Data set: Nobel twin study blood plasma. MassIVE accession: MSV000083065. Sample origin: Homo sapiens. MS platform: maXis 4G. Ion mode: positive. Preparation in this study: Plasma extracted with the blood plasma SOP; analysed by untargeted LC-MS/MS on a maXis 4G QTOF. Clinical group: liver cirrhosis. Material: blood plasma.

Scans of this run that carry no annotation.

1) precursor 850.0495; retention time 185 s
mz & height \\
122.9447 & 1296 \\
151.9462 & 900 \\
164.9483 & 952 \\
185.9529 & 1428 \\
213.0968 & 741 \\
216.9559 & 1376 \\
227.9201 & 793 \\
238.0623 & 847 \\
247.0114 & 1270 \\
256.9601 & 952 \\
336.9694 & 820 \\
337.9564 & 1534 \\
339.2058 & 847 \\
341.9592 & 820 \\
342.9288 & 873 \\
428.9262 & 767 \\
433.8010 & 1111 \\
460.9936 & 793 \\
464.8674 & 900 \\
471.9268 & 926 \\
482.8132 & 1164 \\
504.9642 & 900 \\
563.9722 & 2010 \\
564.9737 & 1058 \\
580.9583 & 1085 \\
591.9987 & 1085 \\
655.9805 & 1561 \\
675.9717 & 820 \\
677.0068 & 926 \\
698.3289 & 847 \\
706.7710 & 979 \\
714.7974 & 820 \\
808.0023 & 10000 \\
808.9990 & 1587 \\
811.6002 & 1031 \\
850.0407 & 1904 \\

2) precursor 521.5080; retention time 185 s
mz & height \\
151.9956 & 1122 \\
174.9881 & 865 \\
201.9642 & 1154 \\
204.9081 & 897 \\
235.0994 & 1025 \\
248.9116 & 801 \\
249.0039 & 994 \\
259.9309 & 1410 \\
265.0171 & 994 \\
271.7028 & 1346 \\
282.9945 & 1218 \\
284.9596 & 1058 \\
289.0331 & 994 \\
315.0308 & 961 \\
321.9271 & 1058 \\
325.1746 & 1603 \\
327.1126 & 1346 \\
344.8790 & 930 \\
352.3246 & 1058 \\
355.8912 & 994 \\
366.7962 & 801 \\
390.9799 & 801 \\
395.4797 & 1186 \\
402.8983 & 1635 \\
428.9086 & 1122 \\
451.0054 & 1282 \\
451.2687 & 961 \\
451.4615 & 1282 \\
451.9866 & 1186 \\
460.8407 & 1410 \\
472.8641 & 1058 \\
489.4938 & 1058 \\
498.4949 & 1218 \\
507.4983 & 10000 \\
508.0284 & 1603 \\
516.8107 & 930 \\

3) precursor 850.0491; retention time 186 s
mz & height \\
149.9498 & 582 \\
167.9352 & 397 \\
173.9917 & 384 \\
210.9220 & 397 \\
212.9097 & 357 \\
225.9250 & 833 \\
227.9279 & 1071 \\
236.9628 & 1138 \\
245.9378 & 793 \\
254.9692 & 384 \\
299.9332 & 648 \\
300.9395 & 384 \\
310.9310 & 384 \\
332.9821 & 450 \\
354.8665 & 436 \\
359.9536 & 436 \\
404.9159 & 436 \\
418.6652 & 410 \\
456.9410 & 370 \\
460.9892 & 384 \\
514.8708 & 569 \\
584.9587 & 397 \\
602.3494 & 436 \\
606.7662 & 503 \\
632.7737 & 662 \\
675.9880 & 701 \\
686.8933 & 384 \\
704.2994 & 410 \\
753.4461 & 384 \\
770.2266 & 450 \\
776.6726 & 397 \\
807.9993 & 10000 \\
808.9996 & 595 \\
809.0301 & 701 \\
810.0112 & 873 \\
850.0586 & 2394 \\

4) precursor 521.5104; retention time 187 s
mz & height \\
99.1282 & 1877 \\
173.0255 & 1959 \\
208.0315 & 1510 \\
249.9322 & 1714 \\
257.8462 & 1592 \\
258.9365 & 1632 \\
261.1653 & 1143 \\
276.0136 & 1143 \\
280.0166 & 1266 \\
288.8579 & 980 \\
292.9133 & 939 \\
294.9037 & 980 \\
305.0434 & 1061 \\
306.7691 & 2081 \\
310.8043 & 1021 \\
311.1205 & 1102 \\
336.9024 & 1224 \\
346.8901 & 1061 \\
380.4238 & 1552 \\
394.0205 & 1102 \\
399.8210 & 939 \\
405.0226 & 1510 \\
428.9947 & 1183 \\
430.1300 & 1346 \\
434.8552 & 980 \\
442.8416 & 980 \\
454.9249 & 1877 \\
462.6722 & 1552 \\
464.9164 & 1428 \\
466.8364 & 1061 \\
466.8916 & 2041 \\
478.2356 & 939 \\
481.4846 & 1143 \\
498.4961 & 4490 \\
507.4972 & 10000 \\
507.9987 & 2327 \\

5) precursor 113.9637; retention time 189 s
mz & height \\
90.9324 & 717 \\
98.9986 & 1284 \\
113.9629 & 10000 \\

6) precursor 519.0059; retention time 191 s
mz & height \\
120.9875 & 869 \\
132.9669 & 1033 \\
166.0880 & 845 \\
173.9875 & 822 \\
175.0328 & 869 \\
177.1079 & 1151 \\
238.8721 & 798 \\
244.9890 & 845 \\
254.8648 & 775 \\
260.8467 & 1127 \\
265.0733 & 1127 \\
278.0348 & 963 \\
283.0894 & 822 \\
283.8142 & 1104 \\
294.2559 & 892 \\
323.0298 & 939 \\
394.0265 & 775 \\
395.0187 & 1315 \\
395.0799 & 986 \\
422.4593 & 845 \\
433.0412 & 869 \\
433.9218 & 1080 \\
442.4901 & 1197 \\
451.5094 & 1432 \\
464.0082 & 1385 \\
472.0389 & 845 \\
474.9837 & 1033 \\
477.1601 & 1033 \\
479.1463 & 751 \\
498.4913 & 9883 \\
498.9932 & 2441 \\
507.5001 & 10000 \\
507.9739 & 751 \\
509.9930 & 892 \\
510.1987 & 845 \\
512.1831 & 798 \\

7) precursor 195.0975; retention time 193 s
mz & height \\
107.0508 & 6164 \\
125.0556 & 3638 \\
135.0439 & 5457 \\
139.1164 & 3334 \\
147.9912 & 3233 \\
152.9352 & 3840 \\
170.9418 & 3030 \\
195.1015 & 10000 \\

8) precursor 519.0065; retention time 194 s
mz & height \\
148.1186 & 1321 \\
154.0027 & 1368 \\
175.9831 & 1556 \\
187.9888 & 2029 \\
198.9691 & 1604 \\
216.9649 & 1179 \\
223.1286 & 1415 \\
229.9384 & 1179 \\
230.9283 & 2311 \\
242.0120 & 2075 \\
247.9111 & 1698 \\
276.9278 & 1650 \\
282.8869 & 1604 \\
319.9260 & 613 \\
331.0133 & 802 \\
338.9733 & 1792 \\
355.0683 & 1038 \\
357.8802 & 1179 \\
367.8376 & 802 \\
385.0370 & 991 \\
388.8917 & 1179 \\
395.0148 & 1415 \\
404.0443 & 1415 \\
406.8484 & 1085 \\
407.0304 & 1179 \\
413.9178 & 2123 \\
430.9366 & 1934 \\
431.9548 & 1510 \\
449.0186 & 1179 \\
473.9557 & 991 \\
481.0086 & 2500 \\
498.4956 & 6274 \\
499.5061 & 1510 \\
507.4993 & 10000 \\
516.4930 & 2123 \\

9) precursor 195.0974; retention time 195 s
mz & height \\
83.0225 & 1350 \\
99.0033 & 1277 \\
131.0037 & 1678 \\
135.0423 & 1935 \\
137.0952 & 876 \\
138.0584 & 985 \\
147.1204 & 1168 \\
150.0566 & 1058 \\
151.0913 & 1313 \\
152.9338 & 1132 \\
152.9603 & 1277 \\
153.0220 & 1570 \\
154.9973 & 1387 \\
175.0350 & 730 \\
175.9120 & 1241 \\
182.9282 & 620 \\
188.9176 & 767 \\
190.9381 & 1058 \\
195.0959 & 10000 \\

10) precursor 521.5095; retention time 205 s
mz & height \\
150.9798 & 1577 \\
226.9508 & 1487 \\
238.9542 & 1396 \\
248.9127 & 1666 \\
262.1307 & 1396 \\
287.1125 & 1442 \\
297.9298 & 1036 \\
299.9309 & 1396 \\
303.8857 & 1351 \\
322.9029 & 1802 \\
323.0300 & 991 \\
323.2098 & 1171 \\
333.0234 & 1306 \\
339.0533 & 1171 \\
347.0064 & 1036 \\
373.9639 & 1532 \\
374.0974 & 1261 \\
379.9159 & 1577 \\
383.9213 & 991 \\
413.9023 & 1306 \\
427.9539 & 2072 \\
441.8123 & 1036 \\
442.1607 & 1306 \\
442.4785 & 1577 \\
453.1350 & 811 \\
463.2349 & 1216 \\
486.2956 & 1126 \\
498.3754 & 2297 \\
498.4909 & 7163 \\
498.8924 & 1261 \\
500.9946 & 1036 \\
507.2416 & 1036 \\
507.4990 & 10000 \\
508.0032 & 1982 \\
517.0046 & 1171 \\
519.5176 & 1306 \\

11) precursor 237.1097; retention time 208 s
mz & height \\
82.9979 & 571 \\
83.0102 & 982 \\
85.0268 & 589 \\
130.9640 & 428 \\
134.8871 & 500 \\
134.9916 & 696 \\
151.9320 & 589 \\
158.9762 & 446 \\
163.0117 & 446 \\
163.0738 & 786 \\
166.9467 & 661 \\
176.9677 & 482 \\
177.0909 & 2517 \\
178.0123 & 446 \\
178.0890 & 428 \\
179.0758 & 571 \\
195.1028 & 518 \\
197.0273 & 268 \\
199.1067 & 589 \\
208.8778 & 286 \\
209.1493 & 321 \\
211.2248 & 321 \\
212.9459 & 625 \\
227.1529 & 661 \\
237.1080 & 10000 \\

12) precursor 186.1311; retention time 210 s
mz & height \\
75.0268 & 1735 \\
84.9596 & 8403 \\
107.9489 & 1918 \\
113.9617 & 1461 \\
117.9368 & 1826 \\
125.9850 & 3425 \\
127.0869 & 1416 \\
129.0919 & 1644 \\
130.9771 & 1644 \\
139.0729 & 1141 \\
143.9622 & 1963 \\
145.1056 & 1278 \\
158.0794 & 2101 \\
159.9694 & 2693 \\
161.9733 & 1553 \\
163.1137 & 10000 \\
163.1996 & 776 \\
163.9673 & 959 \\
164.9827 & 1005 \\
168.1088 & 1689 \\
168.9238 & 1233 \\
176.9769 & 1644 \\
181.0215 & 2009 \\
181.1319 & 1598 \\
181.9499 & 1963 \\
186.1314 & 2466 \\

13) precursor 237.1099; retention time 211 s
mz & height \\
80.9475 & 702 \\
82.1184 & 833 \\
121.0623 & 548 \\
125.0321 & 658 \\
125.0725 & 768 \\
128.0641 & 1009 \\
133.0874 & 768 \\
137.9830 & 877 \\
149.1318 & 680 \\
169.0361 & 526 \\
177.0583 & 746 \\
177.0915 & 3442 \\
179.0645 & 987 \\
194.0855 & 395 \\
194.9854 & 746 \\
198.9047 & 746 \\
209.0726 & 702 \\
212.9394 & 592 \\
212.9933 & 789 \\
214.0017 & 482 \\
219.2047 & 811 \\
225.1113 & 636 \\
230.8986 & 548 \\
237.1121 & 10000 \\

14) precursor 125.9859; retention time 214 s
mz & height \\
78.9961 & 1215 \\
84.9591 & 10000 \\
88.0035 & 988 \\
97.9934 & 836 \\
99.0629 & 608 \\
102.9679 & 1063 \\
106.9912 & 836 \\

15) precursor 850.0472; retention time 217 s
mz & height \\
84.0801 & 613 \\
85.0224 & 695 \\
177.9826 & 981 \\
185.9437 & 839 \\
196.8925 & 757 \\
205.9946 & 736 \\
212.9222 & 613 \\
221.9527 & 695 \\
241.9365 & 675 \\
243.9415 & 654 \\
245.9397 & 1125 \\
248.9197 & 613 \\
250.9126 & 1022 \\
259.9445 & 613 \\
264.7875 & 716 \\
314.8925 & 736 \\
339.9407 & 920 \\
369.0449 & 675 \\
378.9423 & 961 \\
381.0443 & 634 \\
419.9289 & 777 \\
421.9833 & 613 \\
436.9393 & 654 \\
452.7695 & 818 \\
517.8778 & 613 \\
594.0991 & 757 \\
602.0727 & 634 \\
679.8481 & 654 \\
688.2519 & 859 \\
721.9459 & 634 \\
778.8476 & 654 \\
807.0291 & 757 \\
808.0054 & 10000 \\
808.9943 & 4458 \\
809.1905 & 654 \\
850.0447 & 1841 \\

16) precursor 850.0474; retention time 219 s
mz & height \\
173.0056 & 643 \\
192.9185 & 443 \\
206.9868 & 496 \\
212.9136 & 482 \\
229.1112 & 402 \\
245.9370 & 898 \\
247.0014 & 617 \\
252.9734 & 389 \\
317.9214 & 443 \\
319.9409 & 389 \\
333.2738 & 872 \\
333.9057 & 443 \\
335.3561 & 630 \\
342.9413 & 469 \\
379.2114 & 429 \\
429.9476 & 416 \\
431.9430 & 550 \\
454.9518 & 443 \\
458.2924 & 590 \\
461.9980 & 469 \\
542.7886 & 456 \\
561.9814 & 429 \\
563.9683 & 751 \\
625.7988 & 643 \\
635.9576 & 429 \\
675.9752 & 1287 \\
694.0071 & 509 \\
695.9992 & 443 \\
716.6190 & 496 \\
716.8386 & 402 \\
718.6329 & 429 \\
807.9997 & 10000 \\
808.1169 & 778 \\
808.9990 & 1636 \\
810.0150 & 872 \\
850.0378 & 1126 \\

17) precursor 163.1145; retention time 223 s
mz & height \\
80.9428 & 718 \\
83.0830 & 1917 \\
94.9749 & 2156 \\
109.1007 & 1797 \\
127.0889 & 1198 \\
137.0553 & 8921 \\
140.0298 & 3113 \\
163.1167 & 10000 \\

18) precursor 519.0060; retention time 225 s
mz & height \\
114.9468 & 767 \\
175.9859 & 767 \\
177.0031 & 698 \\
207.9789 & 628 \\
210.0852 & 1024 \\
214.9305 & 1256 \\
217.1140 & 744 \\
236.8837 & 767 \\
246.9256 & 1442 \\
258.9668 & 744 \\
274.9465 & 930 \\
277.0939 & 767 \\
302.9290 & 674 \\
303.1715 & 628 \\
313.9839 & 721 \\
327.7289 & 674 \\
339.9414 & 674 \\
377.1066 & 628 \\
391.1407 & 628 \\
402.4127 & 1024 \\
402.8777 & 1000 \\
407.0345 & 1000 \\
410.9271 & 1232 \\
424.9415 & 698 \\
442.4865 & 767 \\
443.8854 & 767 \\
445.1042 & 651 \\
451.4878 & 744 \\
456.1702 & 1349 \\
474.7898 & 628 \\
498.4964 & 5254 \\
499.0047 & 1302 \\
507.5007 & 10000 \\
508.0034 & 1558 \\
508.4972 & 1395 \\
516.4987 & 884 \\

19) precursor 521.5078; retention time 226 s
mz & height \\
165.9437 & 810 \\
168.9710 & 1091 \\
175.0267 & 986 \\
175.9878 & 810 \\
182.9918 & 1267 \\
240.9022 & 810 \\
249.9509 & 1127 \\
270.9764 & 1267 \\
272.9373 & 704 \\
280.7613 & 1162 \\
301.2153 & 1267 \\
331.2327 & 1373 \\
335.9817 & 1655 \\
348.9349 & 986 \\
354.9311 & 739 \\
368.8662 & 916 \\
386.9290 & 1338 \\
387.0643 & 739 \\
408.8567 & 528 \\
413.8885 & 810 \\
432.9969 & 810 \\
434.9947 & 986 \\
442.9889 & 1127 \\
451.0076 & 1127 \\
451.9520 & 1338 \\
460.8444 & 1057 \\
460.9802 & 951 \\
461.0213 & 598 \\
461.4943 & 1057 \\
481.1393 & 916 \\
483.2654 & 1021 \\
484.8750 & 1197 \\
498.4874 & 2253 \\
506.2178 & 1091 \\
507.4978 & 10000 \\
508.0191 & 1021 \\

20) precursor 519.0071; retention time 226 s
mz & height \\
99.9861 & 1147 \\
112.9822 & 703 \\
141.0766 & 820 \\
179.0689 & 843 \\
197.0459 & 703 \\
229.9231 & 867 \\
252.9281 & 984 \\
275.0548 & 773 \\
276.9656 & 703 \\
278.9402 & 703 \\
299.0657 & 913 \\
301.8231 & 913 \\
323.9558 & 1054 \\
336.8852 & 656 \\
411.9651 & 797 \\
424.9667 & 890 \\
431.9407 & 1382 \\
433.9523 & 1147 \\
435.0915 & 750 \\
444.0795 & 679 \\
456.8669 & 726 \\
460.3803 & 1054 \\
460.4953 & 1593 \\
463.2732 & 820 \\
485.0854 & 679 \\
494.2435 & 1054 \\
494.7363 & 679 \\
498.4916 & 6792 \\
498.9920 & 2343 \\
500.9441 & 797 \\
504.0286 & 1241 \\
504.5125 & 1007 \\
507.4996 & 10000 \\
507.9984 & 1803 \\
516.5048 & 1335 \\
519.0060 & 984 \\

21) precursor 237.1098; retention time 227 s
mz & height \\
83.9287 & 1231 \\
92.9713 & 1194 \\
95.0824 & 1530 \\
104.1157 & 1343 \\
121.0619 & 1381 \\
123.0422 & 895 \\
131.0302 & 2126 \\
143.0031 & 2874 \\
148.0121 & 1008 \\
149.0085 & 970 \\
164.9836 & 895 \\
170.8952 & 895 \\
170.9480 & 1082 \\
179.0996 & 1268 \\
194.9880 & 1716 \\
195.1008 & 1680 \\
196.1577 & 895 \\
197.1236 & 671 \\
213.9176 & 2576 \\
230.9536 & 1045 \\
230.9957 & 1754 \\
237.1124 & 10000 \\

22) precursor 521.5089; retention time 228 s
mz & height \\
80.9467 & 961 \\
114.9644 & 1092 \\
176.0080 & 1398 \\
177.0017 & 1223 \\
184.8792 & 1223 \\
188.9189 & 1266 \\
247.9311 & 1223 \\
282.8792 & 961 \\
298.9519 & 917 \\
308.9298 & 1528 \\
309.8975 & 1572 \\
311.2501 & 1223 \\
314.9608 & 1791 \\
319.9400 & 1005 \\
322.9760 & 1398 \\
363.9233 & 1398 \\
366.8988 & 961 \\
392.8766 & 1310 \\
395.0681 & 1703 \\
395.9872 & 1398 \\
402.9326 & 1310 \\
418.0590 & 1659 \\
433.9434 & 2925 \\
438.9404 & 1223 \\
442.9138 & 2052 \\
447.1518 & 961 \\
458.9089 & 1135 \\
464.2299 & 1135 \\
480.9197 & 1310 \\
486.2200 & 1354 \\
498.4939 & 10000 \\
507.3731 & 1092 \\
507.4993 & 4761 \\
507.9983 & 3494 \\
513.8830 & 1572 \\
516.5110 & 1659 \\

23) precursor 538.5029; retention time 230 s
mz & height \\
95.0101 & 2294 \\
133.0081 & 1926 \\
167.9360 & 1560 \\
175.9851 & 1881 \\
184.9753 & 1514 \\
211.9492 & 1467 \\
229.9186 & 1514 \\
237.1516 & 1422 \\
241.9112 & 1605 \\
244.9106 & 1055 \\
248.9984 & 1284 \\
249.8957 & 1560 \\
250.9085 & 1652 \\
281.1520 & 1697 \\
299.0675 & 1101 \\
310.9532 & 1331 \\
316.0032 & 2522 \\
325.1441 & 1422 \\
325.7761 & 2385 \\
332.7765 & 1790 \\
348.9850 & 1881 \\
350.0265 & 1193 \\
408.0773 & 1193 \\
414.8340 & 1147 \\
442.4685 & 2339 \\
475.0998 & 1193 \\
483.1290 & 1467 \\
489.4916 & 1101 \\
498.4938 & 5503 \\
498.5640 & 2111 \\
498.9837 & 1790 \\
499.1888 & 1238 \\
507.4981 & 10000 \\
510.4997 & 1422 \\
520.5062 & 2568 \\
535.9871 & 1514 \\

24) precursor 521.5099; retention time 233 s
mz & height \\
95.0101 & 1753 \\
105.9903 & 1355 \\
167.0307 & 1274 \\
172.8817 & 1075 \\
174.0915 & 1633 \\
228.9083 & 2390 \\
244.9155 & 1155 \\
254.9494 & 1116 \\
255.8839 & 1315 \\
256.9737 & 1116 \\
268.8427 & 1195 \\
274.9870 & 1753 \\
296.9202 & 1274 \\
346.9232 & 1674 \\
352.0347 & 1274 \\
362.8872 & 1274 \\
374.0402 & 1394 \\
393.9819 & 1195 \\
397.9205 & 1434 \\
399.1022 & 1514 \\
399.7064 & 1713 \\
413.1824 & 1554 \\
420.9167 & 1832 \\
420.9965 & 2112 \\
436.1511 & 1713 \\
442.4866 & 1355 \\
445.0023 & 1633 \\
464.9224 & 1274 \\
465.0969 & 1116 \\
473.9497 & 1155 \\
489.5082 & 2191 \\
498.4911 & 10000 \\
505.1145 & 1116 \\
507.5026 & 7607 \\
507.9981 & 1355 \\
512.4924 & 1274 \\

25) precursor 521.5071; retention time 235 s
mz & height \\
123.0417 & 1887 \\
150.8928 & 1321 \\
153.0013 & 1170 \\
184.0710 & 1170 \\
184.9876 & 1736 \\
185.0475 & 1547 \\
214.0704 & 1472 \\
221.0224 & 1170 \\
241.9784 & 1660 \\
243.9693 & 1245 \\
280.9229 & 1698 \\
283.0016 & 1510 \\
300.9751 & 1547 \\
309.0805 & 1321 \\
317.9314 & 1584 \\
328.8670 & 1245 \\
342.9073 & 1584 \\
353.0074 & 2075 \\
356.9930 & 1547 \\
381.0471 & 1170 \\
434.1079 & 1321 \\
442.4996 & 2037 \\
442.9794 & 1396 \\
445.9456 & 1207 \\
460.8947 & 1094 \\
462.8942 & 1283 \\
474.3026 & 1094 \\
488.8209 & 1283 \\
491.1510 & 1132 \\
498.4966 & 5356 \\
498.9893 & 1622 \\
507.5022 & 10000 \\
507.9950 & 1812 \\
509.4879 & 1547 \\
519.0064 & 1170 \\
519.3033 & 1170 \\

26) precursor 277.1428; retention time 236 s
mz & height \\
123.0778 & 981 \\
151.0419 & 1355 \\
170.9673 & 1589 \\
172.9516 & 1682 \\
180.0399 & 1636 \\
182.0952 & 1682 \\
187.9938 & 1636 \\
189.0055 & 981 \\
195.9700 & 1589 \\
216.9744 & 1682 \\
217.1413 & 1542 \\
229.9932 & 1121 \\
235.0960 & 981 \\
250.1100 & 888 \\
253.2184 & 1028 \\
257.0968 & 934 \\
277.1438 & 10000 \\

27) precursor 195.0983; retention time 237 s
mz & height \\
115.0715 & 6612 \\
135.0445 & 10000 \\
136.0488 & 5844 \\
137.0962 & 5844 \\
138.0634 & 9073 \\
142.0596 & 5077 \\
150.0963 & 5077 \\
153.9759 & 4767 \\
154.1179 & 4460 \\
163.0277 & 3539 \\
170.9849 & 4306 \\
171.0217 & 7385 \\
178.0191 & 4923 \\
193.0286 & 2000 \\

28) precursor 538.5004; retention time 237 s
mz & height \\
89.0560 & 912 \\
95.0068 & 949 \\
133.0857 & 2263 \\
161.0784 & 1241 \\
185.9450 & 1497 \\
188.1013 & 1460 \\
198.9862 & 1350 \\
212.9124 & 1241 \\
228.9721 & 1935 \\
247.9311 & 912 \\
261.1355 & 1095 \\
319.1086 & 1095 \\
330.0348 & 1204 \\
335.0669 & 1241 \\
335.9550 & 1241 \\
342.9167 & 949 \\
348.9799 & 1715 \\
356.0576 & 1313 \\
361.1971 & 985 \\
395.9863 & 1022 \\
396.8808 & 1058 \\
409.4673 & 949 \\
410.9355 & 1350 \\
453.9649 & 1241 \\
460.4975 & 1168 \\
475.0011 & 985 \\
482.7939 & 949 \\
498.4940 & 4014 \\
498.9984 & 2007 \\
499.4937 & 949 \\
507.5003 & 10000 \\
508.0035 & 2482 \\
510.0049 & 1606 \\
516.5029 & 985 \\
519.5041 & 1277 \\
527.5389 & 1204 \\

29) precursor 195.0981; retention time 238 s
mz & height \\
89.0367 & 2644 \\
98.9847 & 4131 \\
123.0143 & 2644 \\
131.9735 & 1653 \\
135.0419 & 10000 \\
137.0563 & 2727 \\
137.0944 & 6198 \\
138.0649 & 5205 \\
139.0575 & 3058 \\
151.1010 & 2313 \\
155.0276 & 2232 \\
170.9769 & 3470 \\
175.1149 & 3141 \\
176.1083 & 4048 \\
177.0470 & 2232 \\

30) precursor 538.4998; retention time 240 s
mz & height \\
130.9986 & 870 \\
154.9973 & 679 \\
192.8914 & 924 \\
198.9700 & 761 \\
217.8642 & 734 \\
226.8971 & 815 \\
250.9164 & 462 \\
256.9663 & 625 \\
271.0163 & 652 \\
278.0210 & 924 \\
291.8752 & 734 \\
301.9716 & 652 \\
318.9875 & 761 \\
340.8944 & 544 \\
355.0625 & 788 \\
360.9680 & 761 \\
362.8956 & 761 \\
366.9741 & 462 \\
371.0018 & 924 \\
374.8241 & 516 \\
388.0147 & 897 \\
397.8893 & 679 \\
421.1563 & 870 \\
443.2780 & 788 \\
448.9431 & 1114 \\
452.8124 & 652 \\
498.4869 & 4946 \\
498.9935 & 951 \\
507.3751 & 707 \\
507.4976 & 10000 \\
507.9926 & 1576 \\
510.0018 & 1087 \\
516.5073 & 1494 \\
516.8693 & 788 \\
518.5107 & 1087 \\
519.9871 & 516 \\

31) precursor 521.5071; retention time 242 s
mz & height \\
132.9713 & 980 \\
150.9682 & 980 \\
186.9051 & 1064 \\
217.0785 & 1232 \\
219.9901 & 1093 \\
233.9732 & 1008 \\
247.9272 & 840 \\
270.9512 & 1261 \\
287.1109 & 952 \\
287.3308 & 924 \\
310.8703 & 897 \\
314.9405 & 840 \\
321.9339 & 897 \\
344.8861 & 1036 \\
383.9968 & 1008 \\
404.9708 & 840 \\
411.0946 & 980 \\
431.9600 & 1232 \\
440.0629 & 869 \\
451.0514 & 1008 \\
451.5057 & 1569 \\
462.2500 & 1036 \\
462.9967 & 1093 \\
470.7751 & 1064 \\
472.9536 & 924 \\
496.9210 & 1121 \\
498.4920 & 6860 \\
498.6731 & 1121 \\
504.9763 & 924 \\
507.2023 & 1625 \\
507.4951 & 10000 \\
507.9941 & 1121 \\
508.5008 & 2744 \\
512.3821 & 1064 \\
516.5086 & 924 \\
518.5090 & 980 \\

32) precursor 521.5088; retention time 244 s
mz & height \\
80.9467 & 2573 \\
94.9151 & 1097 \\
133.9680 & 1309 \\
158.9348 & 1309 \\
212.9335 & 1055 \\
218.9996 & 2152 \\
230.8466 & 1603 \\
230.9193 & 2405 \\
260.9363 & 1730 \\
279.0609 & 1477 \\
286.8373 & 1984 \\
287.9814 & 1350 \\
306.8773 & 1519 \\
320.9855 & 1309 \\
332.2143 & 1182 \\
349.9670 & 1730 \\
357.8923 & 2321 \\
395.4610 & 1561 \\
418.9985 & 1561 \\
440.8778 & 1266 \\
465.0459 & 1309 \\
465.1750 & 1434 \\
474.1042 & 886 \\
489.2578 & 928 \\
492.8950 & 1688 \\
498.4547 & 1477 \\
498.4970 & 5020 \\
498.9896 & 3250 \\
503.8667 & 2194 \\
507.4926 & 10000 \\
508.0367 & 1055 \\
508.5045 & 1224 \\
509.4711 & 1224 \\
514.4659 & 1266 \\
516.9996 & 2279 \\
519.2631 & 1350 \\

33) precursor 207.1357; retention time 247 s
mz & height \\
81.0702 & 674 \\
84.9587 & 542 \\
142.9672 & 741 \\
143.9947 & 635 \\
147.1049 & 384 \\
149.0225 & 463 \\
161.0209 & 516 \\
163.1170 & 490 \\
166.9798 & 635 \\
167.0506 & 463 \\
184.9882 & 450 \\
190.8749 & 423 \\
191.1478 & 516 \\
192.7992 & 225 \\
196.1035 & 992 \\
200.9859 & 410 \\
207.1375 & 10000 \\

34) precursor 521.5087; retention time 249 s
mz & height \\
115.9635 & 1102 \\
139.1124 & 1229 \\
160.9647 & 1060 \\
181.0087 & 1271 \\
228.9477 & 1017 \\
238.0163 & 1483 \\
248.9066 & 1229 \\
249.0113 & 1144 \\
290.2434 & 1653 \\
301.0255 & 1144 \\
321.9345 & 1356 \\
329.0539 & 1440 \\
330.9651 & 1102 \\
342.9192 & 1567 \\
349.1743 & 1229 \\
349.9935 & 1271 \\
376.4365 & 1483 \\
396.8861 & 1144 \\
404.8654 & 1271 \\
417.8724 & 1737 \\
437.8339 & 1356 \\
451.4892 & 1567 \\
452.4799 & 1567 \\
457.0135 & 1271 \\
460.0447 & 1694 \\
462.3265 & 1187 \\
498.4908 & 6060 \\
498.6669 & 1483 \\
499.0085 & 1694 \\
499.5104 & 1526 \\
499.9996 & 1229 \\
505.0262 & 1610 \\
507.4999 & 10000 \\
507.9905 & 2839 \\
508.1597 & 1398 \\
516.9931 & 1610 \\

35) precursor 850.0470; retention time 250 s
mz & height \\
120.9860 & 707 \\
151.0099 & 544 \\
173.9952 & 531 \\
176.9146 & 517 \\
193.0453 & 476 \\
227.9288 & 517 \\
228.9120 & 1198 \\
230.9270 & 395 \\
236.9588 & 558 \\
246.9270 & 408 \\
282.9223 & 517 \\
299.9255 & 490 \\
317.9341 & 844 \\
319.9366 & 748 \\
341.0211 & 422 \\
366.1108 & 490 \\
380.2242 & 531 \\
390.4590 & 667 \\
391.9525 & 435 \\
409.9951 & 476 \\
478.9165 & 558 \\
497.8868 & 476 \\
523.9625 & 694 \\
545.9780 & 395 \\
550.8842 & 449 \\
556.0341 & 395 \\
605.6526 & 531 \\
655.9769 & 449 \\
675.9359 & 435 \\
692.9719 & 803 \\
753.5848 & 435 \\
807.0743 & 504 \\
807.9089 & 776 \\
807.9963 & 10000 \\
808.9977 & 1809 \\
850.0485 & 2395 \\

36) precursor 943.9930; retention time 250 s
mz & height \\
120.0786 & 577 \\
208.8672 & 352 \\
295.8189 & 561 \\
302.9505 & 385 \\
305.7857 & 481 \\
316.9166 & 561 \\
361.1934 & 337 \\
363.7937 & 465 \\
380.8777 & 465 \\
399.1418 & 449 \\
425.8000 & 481 \\
449.8770 & 401 \\
450.1931 & 513 \\
470.1479 & 337 \\
473.7993 & 401 \\
478.1869 & 352 \\
482.6780 & 385 \\
490.9254 & 465 \\
499.8655 & 481 \\
507.4585 & 641 \\
520.8700 & 609 \\
526.8154 & 449 \\
542.8297 & 481 \\
546.7708 & 352 \\
592.3328 & 705 \\
675.7501 & 513 \\
692.3378 & 369 \\
708.5747 & 481 \\
735.7731 & 337 \\
778.9197 & 352 \\
812.7396 & 513 \\
857.9267 & 337 \\
864.6398 & 320 \\
870.9524 & 320 \\
904.9623 & 352 \\
943.9919 & 10000 \\

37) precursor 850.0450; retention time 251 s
mz & height \\
143.0555 & 508 \\
151.0750 & 852 \\
175.9891 & 867 \\
216.9519 & 643 \\
224.9480 & 613 \\
233.9384 & 448 \\
234.9676 & 703 \\
236.9544 & 493 \\
243.9436 & 508 \\
247.0047 & 942 \\
247.9430 & 568 \\
248.9132 & 1031 \\
288.0074 & 493 \\
299.9297 & 972 \\
313.7941 & 463 \\
319.9268 & 837 \\
327.9792 & 748 \\
359.9447 & 867 \\
429.8918 & 748 \\
431.9340 & 553 \\
436.8494 & 658 \\
451.9693 & 942 \\
454.9542 & 628 \\
530.0281 & 463 \\
653.9830 & 478 \\
655.9755 & 613 \\
675.9806 & 897 \\
693.9841 & 1241 \\
712.7205 & 703 \\
720.7464 & 553 \\
759.3246 & 583 \\
807.9899 & 10000 \\
808.9489 & 463 \\
809.0057 & 1838 \\
809.0899 & 463 \\
850.0361 & 1989 \\

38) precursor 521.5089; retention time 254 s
mz & height \\
80.9467 & 765 \\
130.9973 & 1020 \\
137.0329 & 1133 \\
149.0159 & 1133 \\
222.9182 & 906 \\
229.0341 & 991 \\
229.9207 & 850 \\
247.1232 & 1332 \\
258.8673 & 765 \\
270.9760 & 1501 \\
304.9462 & 963 \\
318.8357 & 1360 \\
332.8517 & 1020 \\
351.7720 & 822 \\
353.0665 & 878 \\
375.9953 & 1133 \\
376.0227 & 906 \\
377.0234 & 765 \\
380.8818 & 906 \\
389.8823 & 850 \\
390.9966 & 963 \\
412.0203 & 1416 \\
413.9523 & 935 \\
418.2444 & 793 \\
424.4748 & 878 \\
441.9415 & 793 \\
442.4812 & 793 \\
444.4480 & 963 \\
457.9470 & 793 \\
461.7679 & 793 \\
498.4960 & 10000 \\
498.9924 & 2012 \\
507.4995 & 5977 \\
507.9990 & 3767 \\
509.3935 & 878 \\
519.0150 & 878 \\

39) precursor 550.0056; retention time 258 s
mz & height \\
113.9636 & 3674 \\
115.9596 & 2205 \\
117.0008 & 1959 \\
133.9665 & 1266 \\
144.8869 & 1632 \\
156.9006 & 1552 \\
167.9413 & 1796 \\
216.0208 & 1183 \\
229.9240 & 3020 \\
248.9109 & 2571 \\
258.9586 & 1266 \\
299.9246 & 1919 \\
314.9527 & 1266 \\
324.7744 & 1224 \\
331.2253 & 2000 \\
370.4568 & 2123 \\
397.0123 & 1796 \\
405.0040 & 2205 \\
421.4420 & 1306 \\
443.9838 & 1346 \\
453.9293 & 2081 \\
454.9400 & 1592 \\
471.4822 & 2081 \\
497.5867 & 2205 \\
498.4980 & 1266 \\
507.4949 & 2817 \\
508.0812 & 1266 \\
508.9785 & 1346 \\
511.8027 & 1428 \\
518.5049 & 1388 \\
526.4962 & 1674 \\
527.0020 & 10000 \\
527.4880 & 2734 \\
528.0063 & 2490 \\
537.9908 & 1510 \\
540.4923 & 1510 \\

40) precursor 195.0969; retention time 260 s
mz & height \\
85.0642 & 10000 \\
133.0684 & 7316 \\
138.0253 & 8295 \\
151.1081 & 5610 \\
166.0974 & 7563 \\
170.9812 & 2684 \\
191.0205 & 8537 \\
